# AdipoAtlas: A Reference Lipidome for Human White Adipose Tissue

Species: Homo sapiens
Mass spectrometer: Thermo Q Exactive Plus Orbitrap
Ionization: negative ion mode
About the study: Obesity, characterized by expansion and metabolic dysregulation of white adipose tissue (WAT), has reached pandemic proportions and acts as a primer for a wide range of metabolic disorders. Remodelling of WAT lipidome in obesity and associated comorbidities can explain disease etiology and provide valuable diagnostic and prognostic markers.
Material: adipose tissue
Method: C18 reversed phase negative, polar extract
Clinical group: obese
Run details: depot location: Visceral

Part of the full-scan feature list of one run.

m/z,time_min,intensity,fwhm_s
761.553,17.16,1.5e5,16
206.972,17.18,2.6e5,4
836.581,17.20,6.2e5,15
760.549,17.20,3.9e5,16
592.531,17.20,8.3e4,12
813.574,17.20,6.6e4,11
790.560,17.21,4.9e5,15
878.552,17.21,2.7e5,13
139.007,17.21,1.8e5,13
933.579,17.21,1.5e5,18
855.595,17.21,1.4e5,17
946.539,17.21,8.0e4,13
788.544,17.21,7.9e4,11
157.012,17.21,7.6e4,55
964.550,17.21,6.1e4,32
1001.566,17.21,5.1e4,18
796.549,17.21,5.0e4,13
858.546,17.21,4.6e4,15
226.966,17.23,1.3e5,4
947.543,17.24,5.1e4,11
904.568,17.26,7.8e4,12
226.966,17.28,1.2e5,9
100.905,17.29,1.4e5,33
710.555,17.29,4.8e4,10
785.553,17.30,3.7e4,15
838.560,17.32,2.0e5,10
672.497,17.32,1.6e5,12
840.575,17.32,1.2e5,12
764.523,17.32,1.1e5,12
709.551,17.32,1.0e5,11
160.976,17.32,6.1e4,15
653.480,17.32,4.6e4,16
784.550,17.33,9.0e4,16
862.596,17.33,4.4e4,10
816.555,17.33,4.0e4,11
673.500,17.37,7.3e4,12
160.976,17.37,5.4e4,3
134.866,17.38,7.1e5,32
790.500,17.38,5.2e5,12
816.516,17.38,2.3e5,14
858.487,17.38,1.6e5,12
690.508,17.38,7.5e4,16
852.470,17.38,4.2e4,12
736.550,17.38,3.7e4,16
884.503,17.39,7.6e4,15
751.537,17.40,5.9e4,11
750.535,17.45,2.8e5,13
859.491,17.45,7.9e4,13
134.865,17.46,8.8e5,20
838.596,17.46,5.3e5,12
115.921,17.46,1.7e5,35
774.544,17.46,1.3e5,13
226.966,17.46,1.3e5,4
817.519,17.46,1.2e5,15
762.566,17.46,1.0e5,18
926.475,17.46,5.2e4,13
1260.023,17.46,4.0e4,7
614.536,17.46,3.9e4,10
650.497,17.46,2.1e5,10
814.587,17.46,1.5e5,11
160.976,17.46,5.7e4,5
626.536,17.47,9.9e4,10
575.482,17.48,1.2e5,10
146.961,17.48,1.1e5,90
840.603,17.48,7.7e4,17
582.491,17.48,4.4e4,7
536.503,17.49,1.2e5,11
763.569,17.49,4.9e4,15
574.488,17.49,4.8e4,11
582.535,17.50,4.7e4,5
880.568,17.51,1.5e5,13
139.007,17.52,1.9e5,7
572.481,17.52,9.3e5,11
854.553,17.52,3.8e5,15
599.500,17.52,2.4e5,11
816.576,17.52,2.4e5,13
206.972,17.52,2.3e5,25
158.975,17.52,2.1e5,30
226.966,17.52,1.7e5,13
608.506,17.52,1.5e5,10
922.540,17.52,1.4e5,14
814.560,17.52,9.5e4,9
906.584,17.52,6.3e4,15
990.527,17.52,5.2e4,12
948.555,17.52,5.1e4,15
822.565,17.52,5.1e4,12
537.507,17.52,4.9e4,10
607.510,17.52,4.0e4,9
842.592,17.52,3.8e4,13
294.953,17.53,7.5e4,14
155.874,17.56,5.5e4,54
139.007,17.57,2.1e5,19
817.579,17.57,1.1e5,14
138.860,17.57,8.7e4,48
102.957,17.57,8.4e4,15
854.591,17.58,3.1e5,16
378.918,17.58,1.6e5,13
362.941,17.58,6.3e4,13
129.976,17.58,5.1e4,30
254.917,17.58,4.0e4,15
452.923,17.58,6.5e4,11
263.877,17.58,5.6e4,28
164.927,17.58,5.5e4,13
922.577,17.58,4.9e4,12
514.893,17.58,4.8e4,12
306.919,17.58,4.2e4,14
248.960,17.59,4.2e5,16
186.929,17.60,5.6e4,12
743.542,17.61,5.5e4,12
100.905,17.62,1.4e5,19
242.943,17.63,3.6e5,31
316.948,17.63,2.8e5,14
384.935,17.63,1.3e5,13
834.488,17.63,8.4e4,8
792.517,17.63,7.8e4,9
446.906,17.63,7.8e4,11
726.498,17.63,7.1e4,5
778.539,17.63,5.3e4,10
238.931,17.63,5.1e4,13
724.529,17.64,5.5e5,10
878.591,17.64,4.0e5,10
792.555,17.64,3.8e5,13
680.508,17.64,3.3e5,8
629.511,17.64,2.5e5,6
766.500,17.64,2.2e5,8
180.973,17.64,2.0e5,34
310.931,17.64,1.9e5,14
742.539,17.64,1.2e5,12
638.517,17.64,9.6e4,7
160.976,17.64,6.7e4,13
824.581,17.64,6.4e4,13
946.579,17.64,5.7e4,6
612.547,17.64,5.2e4,10
610.533,17.64,5.0e4,8
304.914,17.64,4.8e4,16
598.497,17.64,4.7e4,7
189.008,17.64,4.2e4,17
608.526,17.66,5.9e5,11
793.558,17.66,2.2e5,11
656.547,17.66,9.5e4,10
882.584,17.66,6.2e4,8
766.538,17.66,5.4e4,11
606.496,17.66,3.6e4,7
814.598,17.68,3.7e5,9
856.568,17.68,7.0e4,8
239.059,17.68,5.4e4,11
914.535,17.69,4.7e4,7
911.571,17.69,4.6e4,5
100.905,17.71,1.3e5,5
226.966,17.71,5.4e4,3
817.586,17.71,4.3e4,6
788.581,17.72,5.2e5,11
843.583,17.72,1.4e5,11
1008.537,17.72,4.0e4,6
804.612,17.72,4.0e4,6
846.547,17.73,2.2e5,23
736.528,17.73,1.5e5,11
827.628,17.74,4.3e4,19
847.550,17.76,1.3e5,20
108.935,17.76,1.2e5,2
715.573,17.79,5.1e4,10
206.972,17.80,1.9e5,3
804.536,17.80,8.8e4,16
790.539,17.80,8.0e4,11
804.611,17.80,7.7e4,12
718.537,17.80,4.1e4,9
935.537,17.80,4.1e4,21
808.587,17.82,6.8e4,17
805.618,17.83,3.9e4,5
791.543,17.84,4.1e4,10
807.585,17.84,4.0e5,17
581.526,17.84,6.4e4,10
773.553,17.84,5.7e4,13
745.558,17.86,4.8e4,4
872.563,17.88,8.5e5,23
822.565,17.88,3.5e5,13
772.549,17.88,1.3e5,11
794.547,17.88,9.4e4,21
934.533,17.88,7.5e4,19
596.526,17.88,6.9e4,9
105.017,17.88,6.3e4,12
769.558,17.88,6.0e4,13
201.146,17.88,4.9e4,16
856.538,17.88,3.7e4,17
139.007,17.89,1.8e5,4
744.554,17.89,9.3e4,3
206.972,17.93,1.9e5,3
115.920,17.95,7.6e4,4
108.935,17.96,1.2e5,8
139.007,17.97,1.8e5,8
801.612,17.97,3.9e5,15
724.528,17.97,3.2e5,16
857.600,17.97,1.0e5,10
584.526,17.98,4.1e5,10
100.905,17.98,1.3e5,10
726.534,18.00,3.7e4,13
775.549,18.03,7.4e4,10
690.507,18.03,4.2e4,13
869.599,18.03,4.1e4,16
716.523,18.03,7.6e5,10
